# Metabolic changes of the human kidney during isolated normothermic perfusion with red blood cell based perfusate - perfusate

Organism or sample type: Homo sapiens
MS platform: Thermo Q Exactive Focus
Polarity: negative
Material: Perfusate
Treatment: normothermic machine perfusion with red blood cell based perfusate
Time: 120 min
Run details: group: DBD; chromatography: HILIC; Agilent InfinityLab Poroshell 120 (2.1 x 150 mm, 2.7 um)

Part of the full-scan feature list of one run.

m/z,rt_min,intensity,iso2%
82.003,12.60,2.1e5,-
684.855,12.60,1.9e5,-
232.965,12.60,1.6e5,-
116.972,12.60,1.6e5,-
392.937,12.60,1.1e5,-
143.999,12.60,1.1e5,-
384.930,12.60,9.7e4,-
287.977,12.60,9.0e4,-
169.011,12.60,8.3e4,-
518.971,12.60,6.5e4,-
510.873,12.60,6.5e4,-
307.002,12.60,6.4e4,-
511.108,12.60,5.9e4,-
97.026,12.60,5.5e4,-
117.055,12.60,5.5e4,-
471.033,12.60,5.2e4,-
248.986,12.60,2.5e5,-
143.023,12.60,1.8e5,-
336.890,12.60,6.4e4,-
244.962,12.60,5.8e4,-
131.071,12.60,5.1e4,-
254.961,12.60,4.6e4,-
151.051,12.61,1.3e5,-
493.993,12.61,9.1e4,-
460.929,12.61,7.2e4,-
254.897,12.61,5.8e4,-
368.910,12.61,5.4e4,-
308.030,12.61,4.7e4,-
434.948,12.62,2.8e5,-
418.870,12.62,1.1e5,-
440.898,12.62,1.1e5,-
137.036,12.62,8.6e4,-
533.089,12.62,7.5e4,-
237.035,12.62,7.4e4,-
592.874,12.62,6.3e4,-
488.890,12.62,2.0e5,-
82.003,12.62,1.6e5,-
101.024,12.62,1.5e5,-
116.072,12.62,8.4e4,-
624.835,12.62,8.3e4,-
393.918,12.62,7.8e4,-
99.032,12.63,4.4e4,-
228.004,12.63,3.9e4,-
140.969,12.63,2.0e5,-
512.853,12.63,1.5e5,-
475.921,12.63,8.3e4,-
224.096,12.63,6.8e4,-
468.859,12.63,6.3e4,-
556.943,12.63,5.9e4,-
436.968,12.63,5.9e4,-
119.069,12.63,5.4e4,-
337.235,12.63,5.0e4,-
272.957,12.63,4.2e4,-
88.012,12.63,3.2e4,-
128.004,12.64,1.4e5,-
370.077,12.64,1.1e5,-
386.884,12.64,9.9e4,-
474.941,12.64,7.0e4,-
575.996,12.64,5.6e4,-
364.902,12.64,5.2e4,-
115.007,12.64,2.5e5,-
330.989,12.64,1.5e5,-
364.877,12.64,1.3e5,-
84.009,12.64,1.1e5,-
145.970,12.64,1.1e5,-
430.098,12.64,9.9e4,-
196.864,12.64,8.8e4,-
192.911,12.64,8.7e4,-
460.830,12.64,7.3e4,-
161.046,12.64,7.2e4,-
205.160,12.64,6.2e4,-
222.930,12.64,6.1e4,-
311.085,12.64,5.5e4,-
581.875,12.64,4.2e4,-
85.029,12.64,3.6e4,-
406.887,12.65,2.5e5,-
412.991,12.65,7.8e4,-
658.973,12.65,7.3e4,-
123.021,12.65,4.8e4,-
116.035,12.65,4.1e4,-
164.978,12.65,1.9e5,-
376.875,12.65,4.4e4,-
364.960,12.66,5.8e4,-
87.045,12.66,5.0e4,-
480.903,12.66,4.9e4,-
82.003,12.66,1.5e5,-
436.927,12.66,8.1e4,-
206.950,12.66,5.4e4,-
418.893,12.66,5.4e4,-
76.970,12.66,5.4e4,-
119.070,12.66,5.3e4,-
119.001,12.66,4.6e4,-
113.993,12.66,4.6e4,-
566.027,12.67,1.8e5,-
446.880,12.67,1.1e5,-
194.410,12.67,7.1e4,-
344.318,12.67,6.9e4,-
410.887,12.67,6.6e4,-
511.108,12.67,5.5e4,-
134.973,12.68,5.2e4,-
141.904,12.68,5.1e4,-
111.947,12.68,5.0e4,-
444.926,12.68,5.0e4,-
167.057,12.68,7.1e4,-
499.872,12.68,6.2e4,-
244.962,12.68,6.0e4,-
448.949,12.68,5.8e4,-
222.933,12.68,5.8e4,-
137.996,12.68,5.2e4,-
353.948,12.69,5.2e4,-
254.960,12.69,3.6e4,-
478.841,12.69,6.3e4,-
117.055,12.69,5.1e4,-
510.872,12.69,4.6e4,-
119.061,12.69,4.0e4,-
544.812,12.69,3.5e4,-
80.012,12.70,2.1e5,-
305.875,12.70,6.9e4,-
317.976,12.70,6.4e4,-
474.045,12.70,4.3e4,-
310.934,12.70,1.6e5,-
324.884,12.71,2.7e5,-
390.063,12.71,8.8e4,-
177.983,12.71,6.4e4,-
134.865,12.71,5.0e4,-
452.080,12.71,7.1e4,-
254.371,12.71,4.7e4,-
115.004,12.71,4.3e4,-
210.088,12.71,3.7e4,-
174.896,12.72,2.3e5,-
364.960,12.72,6.8e4,-
99.033,12.72,3.8e4,-
91.050,12.72,3.4e4,-
157.087,12.72,8.5e4,-
430.849,12.72,7.7e4,-
76.979,12.72,7.3e4,-
376.906,12.72,6.5e4,-
298.905,12.72,6.0e4,-
162.978,12.72,5.6e4,-
466.934,12.72,5.2e4,-
392.876,12.72,3.8e4,-
198.965,12.73,1.6e5,-
342.895,12.73,1.1e5,-
408.866,12.73,8.0e4,-
293.926,12.73,4.6e4,-
272.958,12.73,4.3e4,-
493.992,12.73,3.6e4,-
83.033,12.73,3.1e4,-
354.924,12.73,7.3e4,-
336.890,12.73,5.9e4,-
190.955,12.73,5.1e4,-
141.057,12.73,4.5e4,-
224.165,12.73,3.1e4,-
466.014,12.74,1.3e5,-
472.066,12.74,9.0e4,-
272.922,12.74,8.7e4,-
452.064,12.74,6.5e4,-
223.107,12.74,5.7e4,-
256.905,12.74,4.8e4,-
201.412,12.74,4.6e4,-
534.066,12.74,4.5e4,-
254.961,12.74,4.3e4,-
396.971,12.74,3.8e4,-
138.999,12.74,3.7e4,-
131.071,12.74,3.7e4,-
118.969,12.74,3.3e4,-
84.991,12.74,1.1e5,-
159.077,12.74,1.1e5,-
474.941,12.74,3.6e4,-
294.903,12.75,7.2e4,-
474.046,12.75,4.4e4,-
221.104,12.75,4.3e4,-
288.082,12.75,3.5e4,-
228.931,12.76,2.7e5,-
171.139,12.76,1.1e5,-
138.019,12.76,7.6e4,-
534.835,12.76,3.7e4,-
293.175,12.76,3.4e4,-
315.254,12.76,3.0e4,-
188.939,12.76,2.7e5,-
197.014,12.76,8.1e4,-
182.988,12.77,1.7e5,-
410.858,12.77,7.2e4,-
165.951,12.77,5.9e4,-
556.049,12.77,3.8e4,-
194.410,12.78,7.8e4,-
354.891,12.78,5.8e4,-
458.922,12.78,4.0e4,-
340.989,12.78,3.6e4,-
355.309,12.78,3.3e4,-
248.960,12.78,1.2e5,-
485.026,12.78,7.3e4,-
220.944,12.78,5.8e4,-
172.088,12.78,4.1e4,-
140.969,12.79,9.9e4,-
190.955,12.79,5.2e4,-
155.066,12.79,3.9e4,-
314.908,12.79,2.3e5,-
157.994,12.79,6.4e4,-
344.318,12.79,5.7e4,-
134.865,12.79,5.5e4,-
293.926,12.79,4.4e4,-
486.020,12.79,3.4e4,-
289.077,12.79,3.4e4,-
136.991,12.80,3.5e4,-
101.061,12.81,5.9e4,-
250.145,12.81,5.9e4,-
96.986,12.81,3.1e4,-
248.057,12.81,7.5e4,-
178.980,12.81,5.2e4,-
280.921,12.82,2.7e5,-
254.897,12.82,5.1e4,-
317.976,12.82,5.0e4,-
589.987,12.82,3.8e4,-
162.978,12.82,3.7e4,-
118.969,12.82,3.0e4,-
143.071,12.82,5.3e4,-
250.939,12.82,4.9e4,-
116.962,12.82,3.3e4,-
703.949,12.83,3.2e4,-
197.014,12.83,6.6e4,-
132.868,12.84,9.1e4,-
392.042,12.84,7.0e4,-
418.892,12.84,3.8e4,-
187.072,12.84,3.5e4,-
119.000,12.84,5.2e4,-
76.979,12.84,5.0e4,-
80.012,12.85,2.0e5,-
134.973,12.85,1.2e5,-
681.968,12.85,4.3e4,-
151.061,12.85,3.5e4,-
115.007,12.86,2.9e5,-
201.412,12.86,5.3e4,-
265.016,12.86,3.2e4,-
98.967,12.87,6.0e4,-
178.980,12.87,4.6e4,-
138.936,12.87,4.2e4,-
137.996,12.87,4.1e4,-
147.946,12.87,3.7e4,-
130.060,12.87,3.2e4,-
175.017,12.88,2.8e5,-
117.019,12.88,1.0e5,-
232.915,12.88,6.1e4,-
306.875,12.88,3.5e4,-
197.012,12.88,6.3e4,-
138.999,12.88,3.8e4,-
143.034,12.89,3.6e4,-
116.035,12.89,5.5e4,-
364.902,12.89,4.7e4,-
175.005,12.89,4.3e4,-
304.078,12.89,3.3e4,-
139.080,12.90,3.0e4,-
370.060,12.90,1.7e5,-
197.014,12.90,6.0e4,-
91.031,12.90,5.1e4,-
145.051,12.91,3.9e4,-
117.055,12.91,3.8e4,-
274.887,12.91,3.7e4,-
317.976,12.91,3.4e4,-
174.897,12.92,1.3e5,-
147.049,12.92,5.6e4,-
165.951,12.92,5.5e4,-
173.045,12.92,3.3e4,-
174.895,12.92,2.8e5,-
162.041,12.92,1.0e5,-
157.091,12.92,3.4e4,-
169.086,12.92,3.3e4,-
115.007,12.93,2.5e5,-
166.022,12.93,1.8e5,-
205.071,12.93,5.1e4,-
166.957,12.93,4.6e4,-
256.905,12.93,3.9e4,-
134.973,12.93,1.6e5,-
157.050,12.93,1.5e5,-
85.029,12.93,6.7e4,-
135.030,12.93,4.4e4,-
132.030,12.93,4.3e4,-
210.088,12.94,3.2e4,-
133.014,12.94,1.6e5,-
177.040,12.94,1.6e5,-
247.990,12.94,1.5e5,-
141.064,12.94,8.7e4,-
189.077,12.94,8.5e4,-
141.053,12.94,5.1e4,-
243.134,12.94,3.8e4,-
605.955,12.94,3.6e4,-
174.040,12.94,3.5e4,-
193.026,12.95,6.4e4,-
171.066,12.95,3.1e4,-
140.971,12.95,1.6e5,-
221.066,12.95,4.1e4,-
157.994,12.95,4.0e4,-
160.061,12.95,3.1e4,-
235.953,12.96,6.0e4,-
659.986,12.96,5.8e4,-
158.970,12.96,4.4e4,-
253.217,12.96,3.4e4,-
161.045,12.96,2.4e5,-
239.016,12.96,1.7e5,-
76.979,12.96,4.9e4,-
214.910,12.96,4.0e4,-
343.820,12.96,3.7e4,-
131.035,12.96,3.2e4,-
316.044,12.96,3.1e4,-
768.791,12.96,3.0e4,-
141.060,12.97,1.5e5,-
308.060,12.97,1.4e5,-
163.024,12.97,1.3e5,-
191.055,12.97,8.5e4,-
190.035,12.97,7.7e4,-
172.088,12.97,3.7e4,-
175.035,12.97,3.6e4,-
154.015,12.97,3.1e4,-
115.007,12.98,2.6e5,-
193.026,12.98,8.2e4,-
343.994,12.98,7.4e4,-
406.840,12.98,3.8e4,-
188.966,12.98,3.6e4,-
306.875,12.98,3.5e4,-
178.980,12.98,3.5e4,-
75.009,12.98,3.1e4,-
149.009,12.98,6.9e4,-
125.900,12.98,5.3e4,-
76.979,12.98,4.4e4,-
158.046,12.99,7.5e4,-
194.029,12.99,5.1e4,-
270.062,12.99,5.1e4,-
205.035,12.99,1.5e5,-
199.957,12.99,3.5e4,-
325.184,12.99,3.1e4,-
315.041,13.00,1.9e5,-
209.030,13.00,5.7e4,-
125.900,13.00,4.9e4,-
157.994,13.00,4.9e4,-
812.752,13.01,3.3e4,-
122.033,13.02,4.4e4,-
311.168,13.02,3.4e4,-
115.007,13.03,2.7e5,-
145.077,13.03,3.6e4,-
119.069,13.04,5.4e4,-
290.077,13.04,3.2e4,-
162.041,13.04,3.1e4,-
94.990,13.05,8.8e4,-
76.979,13.05,4.3e4,-
111.009,13.06,8.1e4,-
103.003,13.06,6.6e4,-
192.911,13.06,3.1e4,-
141.062,13.07,1.4e5,-
207.014,13.07,4.7e4,-
172.901,13.07,7.7e4,-
193.911,13.07,5.6e4,-
140.972,13.08,1.3e5,-
136.991,13.08,5.0e4,-
178.963,13.08,3.7e4,-
193.026,13.08,7.6e4,-
175.020,13.09,2.7e5,-
156.893,13.09,4.6e4,-
175.006,13.09,5.9e4,-
202.035,13.09,4.4e4,-
548.866,13.10,2.2e5,-
343.820,13.10,3.3e4,-
105.019,13.11,1.3e5,-
91.031,13.11,4.2e4,-
140.974,13.12,5.0e4,-
159.077,13.12,3.2e4,-
175.012,13.13,3.3e4,-
119.000,13.16,4.8e4,-
151.040,13.16,4.0e4,-
138.935,13.16,3.3e4,-
187.097,13.16,3.0e4,-
91.031,13.17,4.1e4,-
174.893,13.17,2.8e5,-
115.007,13.18,2.8e5,-
80.975,13.18,2.3e5,-
141.060,13.18,4.7e4,-
272.933,13.19,1.3e5,-
388.876,13.19,5.3e4,-
172.088,13.19,3.0e4,-
129.019,13.19,2.8e5,-
111.947,13.19,4.0e4,-
159.077,13.20,3.0e4,-
307.876,13.23,3.3e4,-
162.960,13.23,3.6e4,-
161.108,13.23,3.1e4,-
175.015,13.24,1.2e5,-
123.021,13.24,1.0e5,-
76.979,13.24,3.5e4,-
533.067,13.24,4.7e4,-
467.047,13.24,4.5e4,-
154.965,13.24,4.1e4,-
156.895,13.24,3.6e4,-
746.808,13.25,3.6e4,-
175.018,13.25,2.7e5,-
105.019,13.25,1.2e5,-
174.893,13.26,2.5e5,-
125.900,13.28,4.1e4,-
149.108,13.28,3.5e4,-
119.069,13.29,5.3e4,-
88.988,13.30,2.2e5,-
78.958,13.31,2.7e5,-
